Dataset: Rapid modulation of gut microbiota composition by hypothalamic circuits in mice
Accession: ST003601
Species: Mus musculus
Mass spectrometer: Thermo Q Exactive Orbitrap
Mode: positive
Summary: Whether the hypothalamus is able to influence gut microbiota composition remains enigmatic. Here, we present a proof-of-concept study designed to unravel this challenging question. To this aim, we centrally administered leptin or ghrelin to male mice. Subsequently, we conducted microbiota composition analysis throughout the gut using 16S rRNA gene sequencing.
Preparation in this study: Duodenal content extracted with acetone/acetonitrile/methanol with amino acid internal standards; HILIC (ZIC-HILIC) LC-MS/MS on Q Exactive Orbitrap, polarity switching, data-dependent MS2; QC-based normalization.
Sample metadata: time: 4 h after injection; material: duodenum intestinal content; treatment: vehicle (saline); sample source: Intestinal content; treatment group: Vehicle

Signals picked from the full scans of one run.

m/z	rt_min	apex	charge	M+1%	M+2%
102.066	29.24	1.0e5	-	-	-
127.039	29.24	8.0e4	-	-	-
82.053	29.24	7.8e4	-	-	-
280.263	29.24	6.9e4	-	-	-
83.063	29.29	7.0e5	-	-	-
60.081	29.29	3.5e5	-	-	-
130.050	29.29	1.9e5	-	-	-
84.044	29.29	1.5e5	-	-	-
225.959	29.29	1.4e5	-	-	-
355.284	29.29	6.7e4	-	-	-
113.034	29.29	5.1e4	-	-	-
145.049	29.35	8.5e4	-	-	-
758.568	29.35	6.9e4	-	-	-
256.263	29.40	5.5e4	-	-	-
130.159	29.56	6.5e5	-	-	-
88.076	29.56	4.9e5	-	-	-
79.990	29.56	3.9e5	-	-	-
114.063	29.56	7.5e4	-	-	-
72.081	29.61	7.5e5	-	-	-
74.060	29.61	5.3e5	-	-	-
76.039	29.61	4.7e5	-	-	-
81.048	29.67	6.9e4	-	-	-
60.045	29.72	4.1e5	-	-	-
114.070	29.72	5.7e4	-	-	-
81.025	29.72	5.2e4	-	-	-
130.159	29.77	6.3e5	-	-	-
94.053	29.77	4.5e5	-	-	-
79.990	29.77	3.6e5	-	-	-
82.048	29.83	7.3e5	-	-	-
108.068	29.83	5.9e5	-	-	-
83.063	29.83	4.9e5	-	-	-
114.062	29.83	6.2e4	-	-	-
114.070	29.88	6.6e4	-	-	-
130.159	30.04	6.3e5	-	-	-
151.061	30.15	1.5e6	-	-	-
108.068	30.15	6.0e5	-	-	-
94.053	30.20	3.9e5	-	-	-
88.076	30.31	5.0e5	-	-	-
60.081	30.31	3.2e5	-	-	-
84.057	30.36	4.7e5	-	-	-
96.064	30.36	4.0e5	-	-	-
137.046	30.58	4.8e5	-	-	-
83.040	30.58	1.7e5	-	-	-
81.047	30.58	1.3e5	-	-	-
130.159	30.63	8.3e5	-	-	-
76.039	30.63	4.3e5	-	-	-
122.071	30.63	4.7e4	-	-	-
136.087	30.63	4.3e4	-	-	-
84.044	30.74	1.0e5	-	-	-
151.061	30.80	1.8e6	-	-	-
82.048	30.80	7.4e5	-	-	-
108.068	30.80	5.7e5	-	-	-
88.076	30.80	5.2e5	-	-	-
96.064	30.80	4.1e5	-	-	-
62.060	30.80	2.0e5	-	-	-
74.096	31.02	8.5e5	-	-	-
88.076	31.07	5.2e5	-	-	-
84.044	31.07	9.6e4	-	-	-
82.053	31.07	7.8e4	-	-	-
130.159	31.12	8.8e5	-	-	-
137.046	31.12	5.0e5	-	-	-
114.062	31.12	6.2e4	-	-	-
151.061	31.18	1.8e6	-	-	-
84.057	31.18	5.1e5	-	-	-
94.053	31.18	4.5e5	-	-	-
79.990	31.18	4.4e5	-	-	-
83.058	31.18	4.2e5	-	-	-
60.081	31.18	3.2e5	-	-	-
81.042	31.18	1.1e5	-	-	-
81.064	31.18	5.4e4	-	-	-
116.071	31.23	1.8e6	-	-	-
146.980	31.23	9.9e5	-	-	-
74.096	31.23	9.0e5	-	-	-
108.068	31.23	6.0e5	-	-	-
123.055	31.23	4.9e5	-	-	-
115.070	31.23	3.7e5	-	-	-
131.090	31.23	1.8e5	-	-	-
84.044	31.23	9.6e4	-	-	-
88.076	31.28	5.8e5	-	-	-
104.071	31.28	5.0e5	-	-	-
66.034	31.28	1.7e5	-	-	-
88.076	31.50	5.1e5	-	-	-
130.159	31.55	8.7e5	-	-	-
84.044	31.55	8.2e4	-	-	-
114.063	31.55	5.8e4	-	-	-
150.058	31.66	2.5e5	-	-	-
74.096	31.71	8.8e5	-	-	-
60.081	31.71	3.0e5	-	-	-
108.057	31.71	8.6e4	-	-	-
151.061	31.82	1.8e6	-	-	-
79.990	31.82	4.1e5	-	-	-
116.071	31.88	1.7e6	-	-	-
146.980	31.88	1.1e6	-	-	-
108.068	31.88	6.1e5	-	-	-
88.076	31.88	5.3e5	-	-	-
104.071	31.88	4.6e5	-	-	-
96.064	31.88	4.1e5	-	-	-
76.039	31.88	3.9e5	-	-	-
60.081	31.88	3.4e5	-	-	-
61.040	31.88	2.9e5	-	-	-
84.044	31.88	1.0e5	-	-	-
84.044	32.09	8.1e4	-	-	-
74.060	32.14	4.3e5	-	-	-
83.080	32.25	1.7e5	-	-	-
108.068	32.31	5.6e5	-	-	-
83.058	32.36	3.8e5	-	-	-
84.044	32.36	8.7e4	-	-	-
88.076	32.57	5.5e5	-	-	-
123.055	32.63	4.7e5	-	-	-
104.071	32.63	4.5e5	-	-	-
79.990	32.63	4.2e5	-	-	-
76.039	32.63	3.7e5	-	-	-
115.070	32.63	3.4e5	-	-	-
64.016	32.68	9.5e5	-	-	-
60.081	32.68	3.2e5	-	-	-
84.044	32.68	1.1e5	-	-	-
74.096	32.79	9.6e5	-	-	-
88.076	32.79	5.8e5	-	-	-
98.060	32.84	3.3e5	-	-	-
83.081	32.84	1.5e5	-	-	-
